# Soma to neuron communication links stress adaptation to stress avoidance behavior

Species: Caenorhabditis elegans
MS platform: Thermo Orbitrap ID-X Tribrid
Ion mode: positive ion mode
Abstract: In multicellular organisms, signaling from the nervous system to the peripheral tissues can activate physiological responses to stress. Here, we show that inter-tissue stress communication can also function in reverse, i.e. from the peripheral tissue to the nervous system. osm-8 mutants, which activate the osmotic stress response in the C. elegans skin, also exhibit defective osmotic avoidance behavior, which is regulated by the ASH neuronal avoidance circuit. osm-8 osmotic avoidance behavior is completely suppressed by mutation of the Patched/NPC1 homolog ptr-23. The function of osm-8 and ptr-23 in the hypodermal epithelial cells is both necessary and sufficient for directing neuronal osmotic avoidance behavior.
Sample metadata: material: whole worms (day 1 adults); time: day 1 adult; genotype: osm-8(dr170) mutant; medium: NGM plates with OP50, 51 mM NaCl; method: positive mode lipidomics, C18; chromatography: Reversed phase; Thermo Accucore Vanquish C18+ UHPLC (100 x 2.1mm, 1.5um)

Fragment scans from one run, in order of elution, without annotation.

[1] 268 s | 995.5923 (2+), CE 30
strong (>30%): 995.597 298.202 285.182 216.123 202.108
medium (5-30%): 1343.668 768.463 501.859 485.284 360.164 206.154 184.075 164.001

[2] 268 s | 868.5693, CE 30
strong (>30%): 184.073
medium (5-30%): 868.563
weak (<5%): 185.077

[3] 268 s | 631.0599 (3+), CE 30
strong (>30%): 631.063 559.348 351.218 313.209 216.124 202.108
medium (5-30%): 427.095 152.220

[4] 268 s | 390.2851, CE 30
strong (>30%): 149.023
medium (5-30%): 234.100 167.035 88.112 57.983

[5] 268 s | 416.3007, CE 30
strong (>30%): 318.232 281.740 278.254 239.008 238.153 119.085 102.128 90.063 88.112 74.097 59.061

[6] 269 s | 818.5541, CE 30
strong (>30%): 184.073
weak (<5%): 86.096

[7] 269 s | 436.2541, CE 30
strong (>30%): 149.024 128.287 74.096
medium (5-30%): 219.175 90.729

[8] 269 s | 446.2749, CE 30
strong (>30%): 102.128 88.112
medium (5-30%): 433.067 189.790

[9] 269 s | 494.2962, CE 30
strong (>30%): 185.924 128.945 97.064 88.112 54.896

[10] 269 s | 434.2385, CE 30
strong (>30%): 169.088 97.065 88.112 80.635

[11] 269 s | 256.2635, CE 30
strong (>30%): 256.263
medium (5-30%): 53.737

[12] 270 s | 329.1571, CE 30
strong (>30%): 214.589 183.063 57.631
